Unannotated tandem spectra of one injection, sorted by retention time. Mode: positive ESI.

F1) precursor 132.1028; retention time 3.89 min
[132.1027, 100]
[113.9652, 10]
[106.0282, 10]
[105.0718, 7]
[87.1048, 13]
[86.0983, 79]
[86.0692, 8]

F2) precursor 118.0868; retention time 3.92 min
[118.0867, 100]
[113.0229, 10]
[105.0107, 8]

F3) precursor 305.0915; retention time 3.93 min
[305.0908, 100]
[303.2090, 11]
[303.1629, 7]
[303.1347, 11]
[292.0857, 10]
[288.0594, 13]
[287.0756, 16]
[280.0737, 9]
[276.1559, 10]
[272.1309, 6]
[268.9472, 7]
[265.1478, 8]
[264.9598, 8]
[259.1970, 9]
[259.0759, 6]
[258.0817, 8]
[232.0740, 6]
[225.0940, 8]
[223.1138, 7]
[216.9741, 8]
[208.0373, 8]
[204.0807, 12]
[180.0963, 9]
[171.0155, 7]
[167.0844, 6]
[158.1556, 6]
[142.0343, 8]
[105.0617, 7]

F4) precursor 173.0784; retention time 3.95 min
[173.0760, 100]
[157.1145, 13]
[150.0186, 7]
[149.9377, 16]
[149.0032, 6]
[131.9289, 8]
[109.1024, 12]
[99.0030, 13]
[84.9604, 9]

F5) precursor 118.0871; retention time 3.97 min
[118.0853, 100]
[117.9244, 11]
[117.5270, 6]

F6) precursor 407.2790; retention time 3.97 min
[405.2197, 24]
[405.1778, 43]
[389.2729, 53]
[388.2518, 18]
[388.1740, 17]
[387.2542, 45]
[380.0999, 19]
[372.2688, 32]
[372.1801, 18]
[371.2570, 100]
[369.2303, 22]
[354.2359, 22]
[353.2448, 82]
[339.2003, 24]
[271.1667, 28]
[251.1924, 17]
[223.1511, 21]
[211.1465, 19]
[203.1377, 20]
[197.1306, 26]
[195.1134, 19]
[159.1140, 40]
[158.1191, 19]
[131.0858, 18]
[123.0816, 18]
[119.0841, 27]
[86.0956, 21]
[79.0556, 17]

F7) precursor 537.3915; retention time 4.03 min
[537.3851, 100]
[535.2980, 7]
[534.7455, 11]
[534.2929, 10]
[520.2869, 7]
[519.3842, 15]
[512.3250, 7]
[507.5087, 8]
[502.2372, 6]
[501.3688, 8]
[498.4941, 10]
[491.2061, 8]
[481.2067, 7]
[462.5463, 7]
[414.1464, 7]
[403.4476, 6]
[395.1957, 7]
[349.1661, 10]
[331.6944, 6]
[270.2146, 7]
[237.1440, 7]
[232.1472, 6]
[215.1230, 12]
[213.1168, 7]
[173.1399, 6]
[148.0009, 9]
[129.1037, 8]
[120.0802, 9]

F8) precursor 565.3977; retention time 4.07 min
[565.3937, 100]
[563.3605, 23]
[563.2897, 9]
[563.2496, 6]
[563.0909, 6]
[562.8031, 5]
[562.3452, 6]
[500.2435, 6]
[495.2277, 7]
[493.7344, 5]
[456.2141, 5]
[442.1939, 7]
[391.1795, 5]
[389.7258, 6]
[350.1691, 6]
[346.0848, 6]
[339.2243, 5]
[282.1704, 5]
[278.1243, 7]
[266.9222, 5]
[256.0775, 6]
[245.1088, 5]
[230.1055, 7]
[212.1584, 5]
[207.0698, 8]
[199.1862, 6]
[96.0452, 5]
[86.0979, 10]

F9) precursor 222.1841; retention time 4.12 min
[222.1860, 100]
[219.0537, 9]
[209.1366, 16]
[205.1590, 8]
[187.1381, 12]
[178.1183, 6]
[178.0971, 12]
[166.1213, 6]
[166.0469, 8]
[163.0375, 8]
[161.9287, 5]
[159.9917, 15]
[159.9654, 12]
[153.0042, 6]
[150.0248, 10]
[149.1332, 7]
[141.9585, 6]
[131.1173, 14]
[116.9844, 9]
[95.0863, 11]

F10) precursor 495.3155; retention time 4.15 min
[495.3188, 6]
[493.2567, 7]
[483.7516, 6]
[480.2747, 6]
[455.1606, 7]
[437.6910, 6]
[356.2684, 6]
[313.1897, 7]
[312.1928, 22]
[305.1570, 10]
[305.1068, 5]
[283.1934, 6]
[226.0536, 6]
[219.1037, 7]
[217.1511, 6]
[214.1264, 8]
[213.1255, 100]
[211.0951, 5]
[189.0255, 6]
[184.0730, 18]
[171.1123, 6]
[162.1319, 5]
[158.1012, 8]
[145.1061, 5]
[144.0842, 6]
[128.0732, 6]
[126.0229, 15]
[120.0809, 14]

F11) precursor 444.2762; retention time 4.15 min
[444.2751, 100]
[442.2851, 12]
[423.1766, 11]
[416.2144, 13]
[411.2785, 12]
[407.2162, 12]
[390.6910, 15]
[372.2948, 11]
[350.1600, 10]
[302.1641, 9]
[300.1676, 9]
[293.1869, 12]
[291.1988, 9]
[270.1993, 11]
[263.0610, 9]
[257.1069, 9]
[233.1542, 9]
[215.1598, 13]
[215.1267, 10]
[211.1460, 9]
[197.1258, 10]
[185.1370, 10]
[166.0810, 10]
[153.0907, 10]
[147.1150, 9]
[133.1055, 9]
[126.0477, 9]
[121.0892, 12]

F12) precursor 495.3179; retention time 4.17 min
[493.2964, 6]
[493.2328, 9]
[493.2024, 9]
[492.2881, 7]
[484.0604, 7]
[478.2235, 11]
[477.2508, 9]
[444.3051, 7]
[435.1782, 6]
[434.2361, 7]
[416.1946, 7]
[385.6645, 9]
[370.1306, 8]
[354.7302, 6]
[312.1908, 22]
[304.1525, 7]
[303.1370, 6]
[294.1947, 6]
[275.1078, 7]
[257.1832, 8]
[237.1156, 6]
[215.1163, 6]
[214.0912, 7]
[213.1234, 100]
[199.1306, 10]
[165.1235, 9]
[117.0078, 6]
[86.0988, 14]

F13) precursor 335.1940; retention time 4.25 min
[335.1971, 100]
[333.2887, 13]
[333.2069, 12]
[332.9770, 8]
[327.1556, 9]
[325.6594, 17]
[325.1062, 8]
[317.1561, 11]
[301.1801, 13]
[297.8870, 12]
[289.1989, 12]
[269.0437, 9]
[250.0871, 11]
[245.1473, 10]
[238.1382, 24]
[227.2000, 12]
[195.1444, 11]
[180.1011, 9]
[159.0235, 7]
[138.0498, 11]
[135.1150, 7]
[133.0961, 9]
[132.0888, 8]
[120.0787, 11]
[119.0899, 12]
[111.0762, 9]
[96.0820, 10]
[84.0166, 8]

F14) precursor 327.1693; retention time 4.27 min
[311.2232, 33]
[309.2148, 59]
[309.0899, 57]
[308.1705, 40]
[307.1510, 46]
[303.1293, 40]
[293.6937, 37]
[293.2087, 37]
[287.1286, 43]
[272.1562, 37]
[261.2528, 41]
[259.1989, 33]
[248.1372, 38]
[245.1560, 35]
[232.0642, 37]
[223.1322, 41]
[205.0899, 51]
[203.0833, 33]
[202.0818, 100]
[202.0429, 35]
[180.1069, 57]
[179.0788, 63]
[167.0417, 43]
[138.0919, 33]
[129.0199, 51]
[119.0450, 32]
[98.0651, 43]
[84.0815, 40]

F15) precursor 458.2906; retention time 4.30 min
[458.2864, 100]
[441.2905, 6]
[425.2749, 6]
[416.2602, 10]
[369.2077, 6]
[367.1991, 6]
[347.2236, 6]
[344.0959, 9]
[309.1642, 6]
[296.0150, 6]
[284.0494, 6]
[280.1683, 5]
[265.0984, 6]
[256.1208, 5]
[235.1575, 9]
[228.0497, 5]
[225.1562, 6]
[187.0771, 6]
[180.1032, 6]
[177.1112, 5]
[172.1734, 5]
[171.1136, 11]
[170.0607, 6]
[165.1408, 6]
[147.0986, 6]
[145.1019, 8]
[130.0499, 6]
[120.0783, 8]

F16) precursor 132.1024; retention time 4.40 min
[132.1016, 100]
[130.0359, 6]
[119.0042, 5]
[113.9666, 8]
[112.0221, 6]
[103.0557, 6]
[90.9471, 4]
[87.1029, 4]
[86.0981, 82]

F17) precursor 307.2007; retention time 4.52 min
[307.1993, 59]
[305.2447, 15]
[305.1634, 5]
[303.1278, 6]
[301.1239, 6]
[296.0565, 4]
[289.1880, 7]
[283.0752, 5]
[275.1579, 7]
[262.1100, 5]
[260.0634, 5]
[247.1831, 10]
[232.1229, 6]
[221.0762, 7]
[216.0843, 4]
[193.1257, 6]
[185.1403, 5]
[183.1177, 7]
[182.1183, 100]
[182.0465, 6]
[164.1066, 7]
[151.1146, 5]
[146.0648, 7]
[123.0947, 4]
[122.0962, 21]
[113.0879, 4]
[105.0726, 5]
[83.0846, 7]

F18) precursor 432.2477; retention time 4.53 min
[432.2467, 100]
[430.3362, 23]
[430.2997, 13]
[430.2597, 18]
[413.2948, 9]
[361.1774, 8]
[356.2435, 7]
[355.2007, 7]
[353.2342, 11]
[353.1953, 10]
[346.1371, 11]
[341.1729, 8]
[335.1941, 17]
[289.1848, 10]
[275.1583, 9]
[238.1541, 10]
[235.1294, 8]
[233.0845, 8]
[229.1731, 7]
[182.1134, 11]
[180.1022, 11]
[173.0938, 8]
[167.0138, 8]
[151.0565, 9]
[144.0981, 7]
[118.0911, 8]
[116.0683, 8]
[109.1094, 8]

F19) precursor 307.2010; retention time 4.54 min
[305.2469, 9]
[290.1815, 9]
[278.1295, 11]
[269.1956, 10]
[267.1028, 7]
[264.0658, 11]
[246.1976, 10]
[239.0889, 15]
[212.0792, 9]
[203.1018, 11]
[202.1638, 7]
[193.0133, 15]
[185.1062, 9]
[183.1232, 8]
[182.1175, 100]
[180.1060, 8]
[171.1365, 9]
[164.1026, 8]
[164.0681, 7]
[162.0912, 9]
[161.0976, 7]
[156.0804, 9]
[151.0081, 11]
[139.0578, 9]
[138.0957, 7]
[133.1002, 8]
[122.0976, 25]
[84.0761, 9]

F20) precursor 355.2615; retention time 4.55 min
[355.2585, 100]
[353.2623, 21]
[353.2245, 13]
[324.1833, 11]
[321.2271, 16]
[320.8180, 15]
[317.2153, 11]
[289.2166, 11]
[288.1078, 11]
[276.1309, 11]
[257.1808, 11]
[255.1954, 11]
[249.1876, 17]
[246.1345, 12]
[227.1800, 14]
[217.2076, 10]
[213.1637, 29]
[211.1445, 12]
[185.1304, 20]
[175.1466, 10]
[175.1037, 12]
[151.1449, 11]
[149.1340, 10]
[146.0347, 10]
[142.0328, 19]
[133.0672, 10]
[119.0870, 16]
[83.0884, 15]

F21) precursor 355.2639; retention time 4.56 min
[355.2614, 100]
[353.2507, 14]
[322.3645, 9]
[303.1525, 9]
[289.1564, 9]
[276.1844, 9]
[268.1258, 12]
[264.2407, 9]
[259.1629, 10]
[259.1227, 10]
[247.2445, 12]
[235.1127, 9]
[229.1736, 10]
[227.0807, 18]
[214.1565, 9]
[213.1642, 26]
[191.1069, 15]
[175.1473, 12]
[173.1296, 12]
[157.1026, 10]
[148.0384, 9]
[135.0810, 9]
[133.0258, 9]
[131.0697, 10]
[120.0823, 14]
[100.1067, 13]
[82.0763, 9]
[79.0556, 10]

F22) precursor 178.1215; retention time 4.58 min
[178.1232, 100]
[167.0179, 14]
[158.9597, 7]
[155.0478, 11]
[149.0216, 10]
[147.0459, 8]
[112.0384, 12]

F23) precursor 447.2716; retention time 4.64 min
[447.2708, 100]
[445.2509, 29]
[445.1734, 19]
[432.2495, 11]
[429.2512, 18]
[427.2433, 20]
[423.1321, 14]
[413.2563, 15]
[412.3060, 11]
[398.2094, 13]
[395.2957, 23]
[378.1948, 12]
[371.9020, 14]
[307.1178, 11]
[273.2138, 16]
[243.1381, 12]
[242.1398, 11]
[239.1772, 13]
[239.0931, 14]
[197.1293, 18]
[191.1074, 12]
[181.1652, 11]
[175.0342, 11]
[156.0784, 15]
[152.1038, 12]
[118.0854, 12]
[86.0986, 13]
[84.0815, 13]

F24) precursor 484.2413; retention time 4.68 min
[484.2382, 18]
[482.3288, 16]
[482.2802, 15]
[481.2870, 12]
[447.3090, 22]
[447.2705, 37]
[412.1614, 13]
[409.2667, 19]
[389.2753, 14]
[381.1473, 14]
[371.2490, 20]
[369.2460, 38]
[360.1588, 34]
[359.1605, 100]
[353.2581, 17]
[337.1803, 12]
[331.1670, 26]
[314.1373, 14]
[309.2212, 13]
[307.1652, 12]
[289.1871, 13]
[211.1462, 20]
[194.0911, 14]
[180.1018, 22]
[168.1183, 13]
[148.0724, 14]
[147.1223, 18]
[86.0985, 20]

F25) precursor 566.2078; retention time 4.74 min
[564.3282, 4]
[563.3569, 11]
[561.1970, 3]
[545.2643, 4]
[545.1924, 8]
[544.1988, 31]
[543.1894, 100]
[543.1265, 7]
[526.1820, 4]
[525.1816, 28]
[463.2357, 26]
[463.1997, 4]
[447.2327, 5]
[446.2310, 20]
[445.2259, 57]
[433.2345, 3]
[428.2152, 10]
[427.2174, 48]
[414.9564, 3]
[409.2018, 16]
[385.1692, 4]
[371.2585, 5]
[355.2576, 5]
[251.7234, 4]

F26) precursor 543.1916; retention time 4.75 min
[543.1897, 100]
[541.6273, 16]
[538.5156, 21]
[525.1785, 27]
[522.5412, 16]
[511.0042, 17]
[507.5057, 55]
[498.4950, 46]
[467.1725, 19]
[463.2310, 20]
[454.9369, 30]
[451.4974, 24]
[446.2238, 21]
[445.2251, 79]
[445.1418, 15]
[431.2422, 22]
[427.2111, 26]
[351.1771, 15]
[311.2538, 15]
[287.1411, 14]
[269.8303, 16]
[229.0968, 16]
[217.0975, 14]
[181.0972, 15]
[163.1105, 14]
[126.0558, 21]
[121.0657, 16]
[84.0836, 17]

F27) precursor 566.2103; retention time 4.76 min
[563.3578, 5]
[546.2267, 4]
[546.1935, 5]
[545.2062, 27]
[544.1987, 24]
[543.1924, 100]
[527.1956, 14]
[526.1939, 11]
[525.1838, 20]
[507.1750, 6]
[494.7269, 4]
[481.5276, 4]
[463.2367, 15]
[448.2569, 5]
[446.2217, 13]
[445.2265, 42]
[429.2295, 6]
[428.2136, 6]
[427.2149, 24]
[412.2224, 5]
[411.2164, 10]
[410.2143, 7]
[409.2028, 7]
[391.2005, 4]
[371.2591, 5]
[355.2658, 7]
[354.2498, 7]
[170.0640, 4]

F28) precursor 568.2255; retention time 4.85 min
[548.2114, 3]
[547.2101, 9]
[546.2124, 25]
[545.2091, 100]
[529.2018, 7]
[528.2017, 15]
[527.1993, 53]
[509.1895, 10]
[491.1774, 7]
[465.2479, 4]
[448.2457, 7]
[447.2402, 25]
[430.2391, 6]
[429.2320, 26]
[412.2244, 12]
[411.2193, 52]
[394.2080, 5]
[393.2101, 15]

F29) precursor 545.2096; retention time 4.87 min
[545.2101, 100]
[543.3120, 11]
[543.1823, 14]
[529.1951, 9]
[528.2123, 18]
[527.1993, 69]
[510.1963, 9]
[509.1924, 20]
[507.5019, 11]
[498.7280, 9]
[478.7256, 9]
[465.2490, 12]
[451.3201, 10]
[448.2530, 9]
[447.2429, 20]
[429.2977, 16]
[429.2318, 34]
[411.2185, 41]
[409.1818, 22]
[393.2081, 15]
[389.1440, 10]
[356.2681, 11]
[355.2607, 26]
[315.0073, 9]
[289.2047, 9]
[231.1714, 16]
[212.1563, 9]
[135.1156, 9]

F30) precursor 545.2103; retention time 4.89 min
[545.2071, 88]
[543.1773, 14]
[528.2042, 16]
[527.1994, 100]
[525.1570, 13]
[516.5097, 11]
[509.2658, 9]
[509.1842, 10]
[507.4809, 12]
[498.5251, 10]
[465.2514, 15]
[447.2422, 47]
[443.1075, 10]
[429.2965, 32]
[429.2330, 66]
[427.2438, 13]
[415.2356, 10]
[413.2708, 10]
[411.2220, 53]
[398.3537, 9]
[394.7351, 9]
[393.2103, 47]
[373.2660, 15]
[355.2594, 41]
[343.1615, 11]
[180.0985, 12]
[166.0853, 10]
[120.0841, 20]

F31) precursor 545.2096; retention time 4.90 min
[545.2051, 100]
[543.3890, 9]
[543.1732, 7]
[528.2006, 13]
[527.1983, 44]
[519.1933, 7]
[507.4903, 12]
[498.3575, 7]
[481.0258, 8]
[478.2159, 21]
[465.2504, 12]
[448.4702, 8]
[447.2408, 29]
[429.2976, 76]
[429.2292, 34]
[411.2193, 39]
[410.3889, 7]
[409.1939, 9]
[398.2806, 7]
[393.2803, 8]
[374.2812, 9]
[373.2754, 13]
[373.2482, 10]
[355.2589, 17]
[301.1102, 12]
[159.1166, 9]
[145.1040, 14]
[117.0685, 7]

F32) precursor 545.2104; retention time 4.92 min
[545.2070, 100]
[543.2721, 14]
[543.1688, 19]
[543.0424, 14]
[542.1895, 18]
[527.2056, 66]
[526.3069, 14]
[518.9968, 14]
[509.1971, 18]
[507.4960, 18]
[498.4946, 23]
[487.2124, 19]
[455.3085, 16]
[447.2449, 31]
[430.3046, 47]
[429.3029, 96]
[429.2572, 14]
[427.1905, 20]
[411.2867, 35]
[411.2160, 31]
[393.2842, 15]
[393.2065, 27]
[373.2805, 30]
[356.2640, 18]
[355.2657, 67]
[318.6859, 20]
[215.1407, 14]
[159.1081, 19]

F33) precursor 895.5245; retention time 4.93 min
[895.5207, 11]
[893.5242, 7]
[799.5591, 11]
[798.5602, 13]
[797.5629, 19]
[413.2630, 7]
[408.2847, 10]
[407.2756, 45]
[406.2624, 14]
[405.2658, 50]
[405.2213, 7]
[392.2843, 7]
[391.2853, 10]
[389.2695, 48]
[388.2536, 10]
[387.2494, 42]
[375.2766, 7]
[374.2763, 33]
[373.2742, 89]
[372.2582, 13]
[371.2578, 56]
[369.2395, 22]
[356.2615, 27]
[355.2616, 100]
[353.2453, 22]
[351.2351, 10]
[295.2260, 6]
[287.1977, 8]

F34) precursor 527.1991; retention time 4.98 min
[527.2046, 78]
[511.2827, 15]
[488.3242, 14]
[478.2202, 25]
[465.3298, 15]
[465.2468, 17]
[457.5182, 15]
[451.7013, 15]
[448.2371, 15]
[447.2411, 48]
[430.2339, 37]
[429.2310, 97]
[427.2105, 15]
[425.1252, 17]
[415.3193, 27]
[414.2823, 15]
[413.2750, 36]
[411.2196, 100]
[394.2203, 20]
[393.2079, 21]
[383.1934, 15]
[355.2598, 43]
[326.0903, 15]
[224.8905, 17]
[213.1218, 16]
[206.8068, 16]
[200.9865, 16]
[124.1095, 15]

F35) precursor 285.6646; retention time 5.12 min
[274.1562, 18]
[272.1563, 76]
[271.1220, 11]
[263.1479, 9]
[260.1468, 100]
[257.1052, 12]
[251.1403, 73]
[242.1371, 51]
[236.1335, 8]
[234.1274, 8]
[233.1318, 74]
[225.1222, 8]
[224.1249, 87]
[215.1204, 35]
[214.1044, 9]
[213.1686, 11]
[209.0953, 9]
[206.1184, 28]
[201.0480, 9]
[196.0940, 11]
[183.0643, 7]
[173.1291, 10]
[167.0401, 7]
[165.0573, 7]
[163.0743, 8]
[159.1201, 9]
[157.0976, 10]
[81.0707, 10]

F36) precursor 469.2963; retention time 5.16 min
[466.2583, 27]
[465.2528, 90]
[458.2847, 22]
[457.7907, 50]
[448.7714, 15]
[448.2424, 22]
[447.2427, 100]
[446.7855, 25]
[446.2815, 22]
[437.7791, 16]
[437.2732, 32]
[431.2752, 23]
[429.2311, 63]
[428.2684, 42]
[419.7664, 29]
[419.2618, 78]
[412.2256, 14]
[411.2192, 47]
[410.7596, 17]
[410.2575, 57]
[401.7602, 14]
[401.2509, 30]
[393.2111, 16]
[392.2468, 18]
[373.2771, 31]
[356.2636, 19]
[355.2595, 62]
[159.1176, 14]

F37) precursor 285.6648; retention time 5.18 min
[283.1619, 13]
[274.1589, 25]
[272.1522, 30]
[269.0965, 9]
[267.1165, 9]
[263.1546, 24]
[263.0588, 9]
[261.1526, 14]
[260.1440, 72]
[254.1467, 13]
[251.1404, 54]
[245.1362, 21]
[242.1340, 40]
[237.0936, 11]
[235.1284, 15]
[234.1338, 14]
[233.1280, 41]
[225.1259, 12]
[224.1245, 100]
[217.1153, 8]
[215.2388, 10]
[215.1172, 52]
[206.1120, 28]
[201.1142, 13]
[199.1505, 14]
[183.1183, 10]
[183.0857, 12]
[98.9865, 8]

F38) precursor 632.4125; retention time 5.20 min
[632.4166, 100]
[630.3605, 17]
[605.3925, 14]
[483.2610, 30]
[465.5459, 12]
[465.2502, 47]
[448.2557, 14]
[447.2429, 67]
[445.2241, 17]
[435.2464, 13]
[429.2321, 42]
[411.2132, 13]
[401.2634, 14]
[381.1984, 12]
[376.1778, 14]
[374.2801, 24]
[373.2701, 60]
[373.2384, 15]
[356.2773, 18]
[355.2665, 73]
[355.1916, 14]
[340.1721, 15]
[297.2218, 14]
[277.0679, 14]
[248.1637, 12]
[175.1486, 18]
[150.1257, 12]
[145.0996, 27]

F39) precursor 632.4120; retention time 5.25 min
[632.4153, 100]
[614.9149, 10]
[614.4116, 16]
[604.3869, 11]
[483.2606, 10]
[482.2422, 8]
[481.2414, 17]
[470.2513, 8]
[466.2635, 33]
[465.2540, 67]
[463.2383, 12]
[448.2393, 9]
[447.2443, 68]
[429.2361, 30]
[411.2245, 35]
[391.2852, 14]
[374.2824, 13]
[373.2741, 32]
[373.2333, 11]
[356.2690, 29]
[355.2621, 79]
[224.0620, 8]
[221.1483, 9]
[169.1278, 10]
[159.1136, 10]
[135.1192, 19]
[131.0842, 10]
[120.0873, 8]

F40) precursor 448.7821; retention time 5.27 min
[447.2407, 100]
[447.1904, 15]
[446.2362, 16]
[445.2218, 38]
[437.2738, 50]
[436.2560, 27]
[430.2466, 43]
[429.2474, 35]
[429.2258, 39]
[428.2678, 25]
[427.2670, 19]
[419.2666, 40]
[418.7627, 15]
[411.2242, 47]
[410.2592, 21]
[409.7491, 20]
[401.7466, 18]
[401.2598, 22]
[400.2423, 15]
[399.2224, 15]
[374.2840, 17]
[373.2711, 41]
[356.2665, 29]
[355.2614, 61]
[337.2527, 21]
[189.1268, 14]
[145.0979, 24]
[121.1005, 18]

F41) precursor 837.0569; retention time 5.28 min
[837.0573, 17]
[835.5482, 7]
[819.5090, 5]
[817.5898, 3]
[633.9168, 4]
[633.4196, 4]
[632.9136, 15]
[632.4114, 18]
[631.9027, 3]
[631.4106, 4]
[465.2502, 15]
[448.2498, 7]
[447.2407, 11]
[433.2773, 4]
[432.2798, 25]
[431.2754, 100]
[430.2669, 6]
[429.2560, 14]
[424.3045, 6]
[391.2872, 3]
[389.2592, 4]
[374.2762, 10]
[373.2723, 24]
[371.2619, 3]
[356.2693, 7]
[355.2625, 34]
[354.2473, 4]
[353.2463, 5]

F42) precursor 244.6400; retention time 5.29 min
[242.1389, 100]
[241.1275, 22]
[237.1293, 12]
[234.1328, 23]
[233.1305, 57]
[231.1504, 11]
[224.1214, 57]
[223.1163, 16]
[215.1213, 78]
[214.1044, 12]
[212.1504, 14]
[210.1205, 13]
[207.1341, 12]
[206.1159, 21]
[204.1087, 16]
[203.0574, 10]
[200.0933, 11]
[197.1382, 14]
[197.0830, 10]
[196.1006, 17]
[187.1101, 14]
[181.8997, 12]
[178.1098, 15]
[178.0854, 13]
[171.1107, 12]
[167.0744, 10]
[161.0913, 10]
[135.1153, 14]

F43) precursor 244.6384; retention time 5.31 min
[243.1295, 16]
[242.1319, 24]
[241.1243, 13]
[234.1371, 13]
[233.1272, 44]
[229.1560, 7]
[224.1231, 100]
[215.1208, 43]
[215.0937, 8]
[214.1238, 10]
[213.1654, 15]
[209.1175, 20]
[206.0853, 8]
[203.0396, 10]
[202.0983, 8]
[201.1017, 9]
[200.1122, 11]
[197.1327, 7]
[197.1036, 8]
[196.0938, 7]
[193.0756, 7]
[190.9895, 9]
[177.0905, 8]
[169.0721, 9]
[164.0767, 10]
[163.1499, 7]
[115.0635, 7]
[100.9939, 7]

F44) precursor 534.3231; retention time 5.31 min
[534.3229, 100]
[532.3511, 4]
[532.1497, 3]
[531.6810, 3]
[531.3664, 7]
[511.2541, 14]
[493.2462, 14]
[484.2606, 3]
[466.2578, 5]
[465.2517, 22]
[448.2435, 3]
[447.2399, 10]
[429.2470, 3]
[411.2254, 5]
[399.3213, 3]
[373.2735, 4]
[355.2597, 6]
[328.1704, 3]
[303.1482, 3]
[302.6900, 3]
[251.1777, 3]
[218.1139, 3]
[214.1273, 3]
[143.0354, 7]
[132.1043, 9]
[120.0828, 3]
[119.0883, 3]
[111.0817, 3]

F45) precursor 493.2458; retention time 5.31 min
[493.2495, 12]
[491.2349, 7]
[490.2309, 15]
[484.2669, 14]
[483.2651, 34]
[466.2557, 21]
[465.2543, 100]
[463.2382, 7]
[462.2287, 8]
[448.2431, 25]
[447.2458, 28]
[431.2640, 7]
[430.2258, 10]
[429.2250, 31]
[411.2145, 15]
[399.2334, 6]
[394.2197, 7]
[391.2159, 6]
[312.1731, 7]
[301.2278, 8]
[279.1517, 8]
[251.1716, 6]
[219.1172, 7]
[210.9685, 6]
[147.1195, 8]
[144.0793, 8]
[99.0806, 7]
[93.0707, 10]

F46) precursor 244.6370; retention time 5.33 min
[242.1331, 35]
[241.1917, 9]
[241.1233, 21]
[233.1319, 100]
[232.1343, 9]
[228.1023, 8]
[228.0555, 15]
[224.8562, 10]
[224.1268, 51]
[222.1069, 13]
[215.1196, 51]
[207.0086, 10]
[205.0953, 16]
[197.1072, 11]
[187.1478, 8]
[187.1001, 11]
[185.0831, 15]
[182.0324, 17]
[181.1025, 14]
[167.0905, 11]
[151.1178, 11]
[143.0836, 8]
[139.0580, 16]
[133.0971, 9]
[116.0012, 9]
[81.0688, 10]
[79.0589, 14]

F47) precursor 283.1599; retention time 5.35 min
[283.1616, 9]
[274.1588, 18]
[273.1412, 10]
[272.1581, 28]
[264.8658, 6]
[263.1530, 30]
[262.8683, 7]
[262.8181, 6]
[260.1506, 21]
[251.1361, 14]
[245.1406, 6]
[242.1353, 15]
[233.1275, 87]
[224.1236, 100]
[215.1205, 75]
[211.1174, 7]
[206.2148, 6]
[205.1168, 6]
[203.0740, 6]
[199.1456, 8]
[185.1280, 6]
[185.0819, 8]
[183.1152, 6]
[173.1344, 6]
[169.0742, 6]
[157.1000, 6]
[127.0578, 6]
[85.0674, 11]

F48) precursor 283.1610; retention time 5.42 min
[283.1622, 13]
[275.1067, 5]
[274.1577, 20]
[272.1552, 24]
[265.1416, 7]
[263.1431, 9]
[260.1463, 24]
[253.8736, 5]
[251.1389, 19]
[242.1362, 18]
[234.1309, 8]
[233.1301, 70]
[224.1251, 100]
[215.1185, 13]
[209.1209, 8]
[206.1132, 15]
[202.1716, 5]
[199.0955, 4]
[196.0966, 5]
[187.1086, 7]
[185.0856, 6]
[181.0881, 7]
[178.0890, 6]
[169.0614, 5]
[143.0674, 8]
[109.1046, 5]
[98.9779, 5]
[97.1045, 7]

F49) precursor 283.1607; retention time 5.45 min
[279.1216, 9]
[275.1291, 7]
[274.1537, 43]
[272.1511, 10]
[269.1897, 7]
[263.1497, 26]
[262.8707, 8]
[260.1466, 20]
[251.1428, 9]
[251.0970, 13]
[242.1341, 26]
[233.1781, 7]
[233.1286, 100]
[224.1245, 99]
[218.1239, 10]
[215.8160, 7]
[215.1202, 41]
[206.1157, 16]
[197.1064, 13]
[196.1098, 10]
[187.1464, 7]
[185.0944, 9]
[183.0900, 13]
[164.0756, 10]
[145.1019, 7]
[138.0575, 7]
[119.0468, 9]
[107.0883, 7]

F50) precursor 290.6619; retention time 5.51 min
[288.1631, 7]
[281.1256, 8]
[280.1442, 7]
[279.1525, 100]
[279.1057, 7]
[273.1400, 10]
[271.1525, 7]
[270.1473, 15]
[261.1437, 8]
[257.1121, 13]
[255.1258, 8]
[238.0350, 9]
[233.1302, 7]
[223.1370, 9]
[204.1093, 9]
[201.0349, 9]
[197.7719, 7]
[197.0636, 7]
[177.1180, 7]
[173.1360, 9]
[159.0710, 9]
[157.1049, 7]
[148.9743, 7]
[145.1023, 11]
[130.9774, 7]
[99.0471, 9]
[86.0911, 7]
[79.0237, 9]

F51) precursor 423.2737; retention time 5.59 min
[423.2701, 100]
[421.2531, 12]
[406.2629, 29]
[405.2607, 79]
[405.2104, 22]
[389.2798, 12]
[387.2512, 17]
[371.2585, 18]
[369.2375, 26]
[353.2500, 12]
[341.2473, 17]
[336.1777, 14]
[331.2675, 19]
[305.2415, 12]
[293.1853, 12]
[251.1996, 12]
[215.1411, 26]
[214.1662, 15]
[213.1599, 19]
[203.1763, 13]
[199.1488, 17]
[197.1353, 12]
[180.0995, 12]
[177.1254, 12]
[159.1152, 19]
[147.1180, 22]
[130.0671, 28]
[121.1040, 11]

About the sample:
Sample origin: Mus musculus
Mass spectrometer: maXis
Run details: time: 11 months; method: reverse phase C18, ESI positive, maXis Impact HD; antibiotics: none; health: Colon, NASH, obese, no IgA; treatment: high-fat diet; extract: ethanol-water (9:1); genotype: Iga knockout; material: feces; strain: C57Bl/6
Data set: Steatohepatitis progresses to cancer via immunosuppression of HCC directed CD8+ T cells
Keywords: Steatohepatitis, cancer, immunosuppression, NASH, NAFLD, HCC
